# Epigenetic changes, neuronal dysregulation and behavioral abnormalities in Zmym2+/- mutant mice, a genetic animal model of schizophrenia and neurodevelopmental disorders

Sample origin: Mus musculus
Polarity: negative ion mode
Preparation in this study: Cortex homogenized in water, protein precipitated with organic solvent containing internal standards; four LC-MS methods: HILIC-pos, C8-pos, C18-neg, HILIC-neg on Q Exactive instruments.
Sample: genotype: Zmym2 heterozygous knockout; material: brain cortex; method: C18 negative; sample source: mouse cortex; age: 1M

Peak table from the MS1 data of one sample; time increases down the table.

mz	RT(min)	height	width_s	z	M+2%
753.074	0.73	5.7e5	2	-	-
286.060	0.73	5.5e5	2	-	-
247.057	0.73	5.0e5	4	-	-
259.954	0.73	4.7e5	3	-	-
823.134	0.73	4.2e5	2	-	-
132.234	0.73	3.1e5	3	-	-
807.131	0.74	2.6e6	2	1	34
640.069	0.74	2.4e6	2	1	20
399.118	0.74	2.0e6	3	1	-
257.044	0.74	1.8e6	2	-	-
372.114	0.74	7.9e5	2	-	-
335.994	0.74	5.9e5	3	-	-
404.130	0.74	5.2e5	3	-	-
353.119	0.74	4.9e5	2	-	-
781.089	0.74	3.8e5	2	-	-
656.073	0.74	3.8e5	2	-	-
555.968	0.74	3.3e5	2	-	-
183.970	0.74	3.2e5	2	-	-
430.953	0.74	2.6e6	3	-	-
736.158	0.74	1.5e6	4	-	-
116.072	0.74	1.4e6	2	-	-
345.097	0.74	1.1e6	2	-	-
597.017	0.74	1.0e6	2	-	-
441.946	0.74	1.0e6	2	-	-
722.032	0.74	7.9e5	2	-	-
265.067	0.74	6.3e5	2	-	-
358.092	0.74	5.5e5	2	-	-
738.155	0.74	4.6e5	3	-	-
503.043	0.74	4.6e5	2	-	-
805.997	0.74	4.4e5	1	-	-
80.965	0.74	4.0e5	3	-	-
221.974	0.75	2.8e6	3	-	-
283.078	0.75	7.9e5	2	-	-
257.077	0.75	5.7e5	3	-	-
646.046	0.75	5.2e5	2	-	-
771.062	0.75	5.0e5	2	-	-
655.068	0.75	4.3e5	3	-	-
182.977	0.75	3.7e5	3	-	-
472.001	0.75	2.0e6	3	1	18
167.021	0.75	8.7e5	3	-	-
532.112	0.75	6.6e5	2	-	-
773.186	0.75	6.3e5	2	-	-
286.041	0.75	5.5e5	2	-	-
149.009	0.75	4.8e5	5	-	-
489.133	0.75	4.8e5	2	-	-
139.984	0.75	3.1e5	2	-	-
806.134	0.75	3.1e5	1	-	-
767.131	0.76	2.4e6	2	1	24
521.032	0.76	1.2e6	2	-	-
657.127	0.76	1.1e6	2	-	-
429.092	0.76	6.4e5	2	-	-
279.026	0.76	5.4e5	3	-	-
782.142	0.76	4.3e5	1	-	-
348.060	0.76	3.7e5	1	-	-
229.046	0.76	3.4e5	2	-	-
408.092	0.76	2.5e6	1	1	-
122.976	0.76	2.3e6	5	-	-
575.152	0.76	2.0e6	2	1	-
414.126	0.76	1.9e6	2	-	-
148.043	0.76	1.7e6	2	-	-
286.978	0.76	1.5e6	2	-	-
376.099	0.76	1.4e6	1	-	-
404.043	0.76	9.9e5	2	-	-
304.078	0.76	9.5e5	2	-	-
648.171	0.76	7.5e5	1	-	-
450.139	0.76	7.4e5	2	-	-
664.099	0.76	6.6e5	1	-	-
700.168	0.76	6.4e5	1	-	-
396.018	0.76	6.2e5	3	-	-
783.136	0.76	5.9e5	1	-	-
364.118	0.76	5.7e5	2	-	-
523.157	0.76	5.0e5	2	-	-
453.946	0.76	4.3e5	2	-	-
277.093	0.76	4.1e5	2	-	-
157.036	0.76	3.4e5	2	-	-
324.057	0.76	2.9e6	1	-	-
236.004	0.76	2.2e6	1	-	-
471.069	0.76	2.0e6	2	1	-
390.115	0.76	1.9e6	1	-	-
613.138	0.76	1.7e6	5	1	-
268.070	0.76	1.4e6	2	-	-
785.183	0.76	1.3e6	1	-	-
330.069	0.76	1.3e6	2	-	-
152.002	0.76	1.2e6	3	-	-
536.067	0.76	1.2e6	2	-	-
298.023	0.76	1.0e6	1	-	-
367.069	0.76	9.6e5	2	-	-
550.164	0.76	8.7e5	1	-	-
272.088	0.76	8.3e5	3	-	-
411.983	0.76	7.7e5	2	-	-
615.068	0.76	7.7e5	1	-	-
103.003	0.76	7.6e5	4	-	-
75.008	0.76	7.5e5	2	-	-
357.069	0.76	7.3e5	3	-	-
265.019	0.76	6.0e5	2	-	-
279.038	0.76	5.0e5	1	-	-
389.131	0.76	4.2e5	1	-	-
287.008	0.76	4.1e5	1	-	-
441.089	0.77	2.6e6	1	-	-
226.996	0.77	2.5e6	2	-	-
511.142	0.77	2.5e6	1	1	-
300.039	0.77	2.4e6	1	-	-
281.014	0.77	2.3e6	2	-	-
289.067	0.77	1.5e6	3	-	-
140.986	0.77	1.4e6	6	-	-
414.070	0.77	1.2e6	1	-	-
379.099	0.77	1.2e6	1	-	-
136.028	0.77	1.1e6	2	-	-
243.956	0.77	1.0e6	1	-	-
334.045	0.77	9.6e5	2	-	-
228.993	0.77	8.7e5	2	-	-
276.040	0.77	7.2e5	2	-	-
117.019	0.77	7.2e5	5	-	-
634.065	0.77	7.0e5	1	-	-
309.046	0.77	6.8e5	1	-	-
343.090	0.77	4.4e5	3	-	-
409.980	0.77	4.2e5	1	-	-
453.073	0.77	3.9e5	1	-	-
663.025	0.77	3.6e5	2	-	-
509.050	0.77	2.6e6	1	-	-
428.097	0.77	2.3e6	2	-	-
406.018	0.77	2.0e6	1	-	-
795.183	0.77	1.8e6	1	1	-
112.988	0.77	1.7e6	2	-	-
108.020	0.77	1.5e6	2	-	-
236.023	0.77	9.5e5	2	-	-
279.052	0.77	9.4e5	1	-	-
167.997	0.77	7.7e5	3	-	-
152.023	0.77	7.6e5	1	-	-
92.025	0.77	6.0e5	2	-	-
354.061	0.77	5.5e5	3	-	-
279.566	0.77	4.8e5	2	-	-
219.014	0.77	4.2e5	2	-	-
435.054	0.78	2.8e6	1	-	-
281.051	0.78	2.4e6	1	-	-
258.038	0.78	2.1e6	3	-	-
333.093	0.78	2.0e6	1	-	-
503.091	0.78	1.8e6	1	-	-
243.966	0.78	1.8e6	1	-	-
145.014	0.78	1.6e6	4	-	-
414.047	0.78	1.4e6	2	-	-
566.105	0.78	1.3e6	1	-	-
71.013	0.78	1.3e6	4	-	-
263.040	0.78	1.3e6	2	-	-
350.072	0.78	1.3e6	2	-	-
380.061	0.78	1.3e6	2	-	-
366.067	0.78	1.0e6	1	-	-
346.998	0.78	9.8e5	1	-	-
335.042	0.78	7.5e5	2	-	-
187.072	0.78	6.9e5	2	-	-
105.019	0.78	6.4e5	2	-	-
170.046	0.78	6.2e5	3	-	-
444.057	0.78	5.9e5	2	-	-
283.068	0.78	5.6e5	2	-	-
237.988	0.78	5.5e5	5	-	-
396.115	0.78	5.0e5	1	-	-
83.014	0.78	4.8e5	1	-	-
560.139	0.78	3.0e6	3	1	-
253.050	0.78	2.2e6	2	-	-
111.020	0.78	2.0e6	3	-	-
644.065	0.78	1.9e6	2	-	-
273.001	0.78	1.8e6	5	-	-
731.106	0.78	1.6e6	1	-	-
249.003	0.78	1.6e6	1	-	-
463.027	0.78	1.4e6	1	-	-
239.034	0.78	1.3e6	3	-	-
232.051	0.78	1.3e6	1	-	-
444.032	0.78	1.3e6	2	-	-
290.088	0.78	1.2e6	2	-	-
186.045	0.78	1.2e6	2	-	-
272.991	0.78	1.0e6	2	-	-
130.998	0.78	8.6e5	9	-	-
349.054	0.78	8.3e5	3	-	-
444.975	0.78	7.8e5	1	-	-
302.099	0.78	6.9e5	3	-	-
483.146	0.78	5.9e5	2	-	-
328.931	0.78	4.9e5	3	-	-
273.966	0.78	4.8e5	4	-	-
617.204	0.78	4.7e5	1	-	-
72.993	0.78	4.5e5	3	-	-
119.035	0.78	4.2e5	2	-	-
444.090	0.78	3.9e5	2	-	-
366.026	0.78	3.6e5	1	-	-
482.013	0.79	2.9e6	2	-	-
417.937	0.79	2.9e6	3	-	-
277.037	0.79	2.7e6	1	-	-
319.961	0.79	2.2e6	2	-	-
579.989	0.79	2.1e6	2	-	-
163.024	0.79	1.5e6	3	-	-
476.092	0.79	1.3e6	2	-	-
233.007	0.79	1.3e6	1	-	-
593.087	0.79	1.1e6	3	-	-
742.042	0.79	6.2e5	1	-	-
425.063	0.79	4.5e5	2	-	-
617.027	0.79	2.9e6	2	-	-
504.051	0.79	2.2e6	2	-	-
230.035	0.79	1.6e6	2	-	-
538.117	0.79	1.2e6	3	-	-
336.016	0.79	1.1e6	3	-	-
515.914	0.79	1.0e6	2	-	-
